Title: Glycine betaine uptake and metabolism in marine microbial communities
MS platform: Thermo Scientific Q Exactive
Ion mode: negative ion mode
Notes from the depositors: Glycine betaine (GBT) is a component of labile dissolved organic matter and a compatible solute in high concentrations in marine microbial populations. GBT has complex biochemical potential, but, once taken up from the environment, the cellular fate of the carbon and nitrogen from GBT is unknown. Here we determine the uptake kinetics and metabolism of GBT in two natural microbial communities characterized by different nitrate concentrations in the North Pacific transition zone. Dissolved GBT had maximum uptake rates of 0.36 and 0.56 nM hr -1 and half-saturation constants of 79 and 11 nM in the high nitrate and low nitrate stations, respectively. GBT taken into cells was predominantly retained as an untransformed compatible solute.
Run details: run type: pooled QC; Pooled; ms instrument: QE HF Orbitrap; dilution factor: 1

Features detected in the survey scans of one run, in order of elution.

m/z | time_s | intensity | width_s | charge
182.0274 | 2 | 2.2e6 | 3 | -
141.0005 | 2 | 1.9e6 | 3 | -
60.9874 | 3 | 2.5e6 | 3 | -
228.0697 | 3 | 7.1e5 | 4 | -
184.0067 | 3 | 2.1e6 | 4 | 1
61.9881 | 3 | 1.8e6 | 3 | -
79.9561 | 4 | 9.4e5 | 3 | -
96.9589 | 5 | 2.7e6 | 3 | -
122.0349 | 5 | 2.6e6 | 2 | -
145.0510 | 5 | 2.2e6 | 6 | -
108.0194 | 5 | 2.0e6 | 3 | -
131.0353 | 5 | 2.0e6 | 4 | -
136.0506 | 5 | 1.8e6 | 3 | -
69.0082 | 5 | 1.3e6 | 1 | -
112.9981 | 5 | 1.1e6 | 1 | -
109.9985 | 5 | 1.1e6 | 1 | -
115.0025 | 5 | 8.1e5 | 3 | -
114.0185 | 5 | 6.9e5 | 3 | -
65.0133 | 5 | 2.8e6 | 2 | -
68.0129 | 5 | 2.0e6 | 1 | -
82.0286 | 5 | 1.3e6 | 1 | -
65.9973 | 5 | 1.3e6 | 3 | -
98.0236 | 5 | 1.0e6 | 2 | -
72.9919 | 5 | 7.0e5 | 3 | -
62.9841 | 5 | 6.7e5 | 4 | -
96.0079 | 5 | 6.5e5 | 4 | -
96.9686 | 5 | 5.7e5 | 2 | -
73.0283 | 5 | 5.7e5 | 19 | -
60.8692 | 5 | 5.7e5 | 3 | -
72.0079 | 5 | 5.6e5 | 6 | -
74.0235 | 5 | 5.6e5 | 5 | -
87.0076 | 5 | 4.8e5 | 5 | -
156.9077 | 5 | 1.1e6 | 2 | -
63.9913 | 5 | 1.0e6 | 4 | -
162.8926 | 5 | 8.1e5 | 2 | -
86.9954 | 5 | 5.0e5 | 2 | -
117.0182 | 7 | 5.0e5 | 13 | -
130.0401 | 7 | 1.8e6 | 4 | -
61.0167 | 7 | 1.7e6 | 4 | -
107.0433 | 7 | 1.6e6 | 6 | -
171.0669 | 7 | 1.4e6 | 7 | -
159.0668 | 7 | 9.8e5 | 6 | -
85.0283 | 7 | 8.1e5 | 4 | -
146.0714 | 7 | 6.7e5 | 6 | -
109.9409 | 7 | 5.7e5 | 8 | -
75.0075 | 8 | 1.8e6 | 3 | -
114.9352 | 8 | 1.1e6 | 6 | -
116.9333 | 8 | 5.8e5 | 10 | -
115.0753 | 8 | 5.4e5 | 12 | -
255.2331 | 8 | 1.8e6 | 156 | 1
60.9829 | 8 | 9.9e5 | 5 | -
60.8695 | 8 | 9.8e5 | 4 | -
143.1067 | 8 | 4.7e5 | 15 | -
91.0290 | 9 | 2.8e6 | 5 | -
82.0398 | 9 | 1.8e6 | 3 | -
111.0552 | 9 | 5.1e5 | 4 | -
283.2644 | 9 | 1.5e6 | 158 | -
147.0667 | 9 | 9.4e5 | 6 | -
186.0780 | 9 | 8.9e5 | 6 | -
144.0558 | 9 | 5.9e5 | 6 | -
173.0825 | 9 | 5.9e5 | 4 | -
198.0780 | 9 | 5.7e5 | 6 | -
172.0621 | 9 | 5.0e5 | 6 | -
107.0433 | 11 | 1.1e6 | 1 | -
133.0509 | 11 | 1.0e6 | 1 | -
186.0780 | 11 | 6.2e5 | 1 | -
110.0348 | 11 | 5.1e5 | 2 | -
93.0082 | 11 | 4.9e5 | 1 | -
60.9824 | 12 | 6.1e5 | 4 | -
61.0169 | 12 | 2.6e6 | 2 | -
60.9831 | 13 | 1.2e6 | 2 | -
61.0014 | 13 | 7.3e5 | 2 | -
80.9640 | 13 | 2.3e6 | 10 | -
82.0398 | 14 | 1.4e6 | 2 | -
121.0509 | 14 | 1.3e6 | 1 | -
157.0511 | 14 | 1.1e6 | 2 | -
147.0667 | 14 | 9.8e5 | 2 | -
150.0664 | 14 | 6.8e5 | 3 | -
90.0086 | 14 | 6.5e5 | 2 | -
198.0780 | 14 | 5.6e5 | 2 | -
60.8695 | 14 | 1.1e6 | 5 | -
60.9829 | 15 | 1.0e6 | 2 | -
61.0168 | 15 | 2.1e6 | 3 | -
117.9276 | 16 | 1.9e6 | 8 | -
60.9834 | 17 | 9.1e5 | 2 | -
94.9794 | 17 | 2.2e6 | 13 | -
61.0174 | 17 | 6.6e5 | 1 | -
82.0398 | 17 | 1.4e6 | 1 | -
132.0557 | 18 | 2.8e6 | 2 | 1
83.0239 | 18 | 2.4e6 | 3 | -
91.0290 | 18 | 2.0e6 | 2 | -
109.0396 | 18 | 1.8e6 | 2 | -
145.0510 | 18 | 1.7e6 | 2 | -
130.0400 | 18 | 1.6e6 | 2 | -
171.0668 | 18 | 1.4e6 | 2 | -
131.0353 | 18 | 1.4e6 | 2 | -
118.0399 | 18 | 1.3e6 | 2 | -
105.0447 | 18 | 1.2e6 | 2 | -
133.0509 | 18 | 1.1e6 | 2 | -
92.0242 | 18 | 9.8e5 | 2 | -
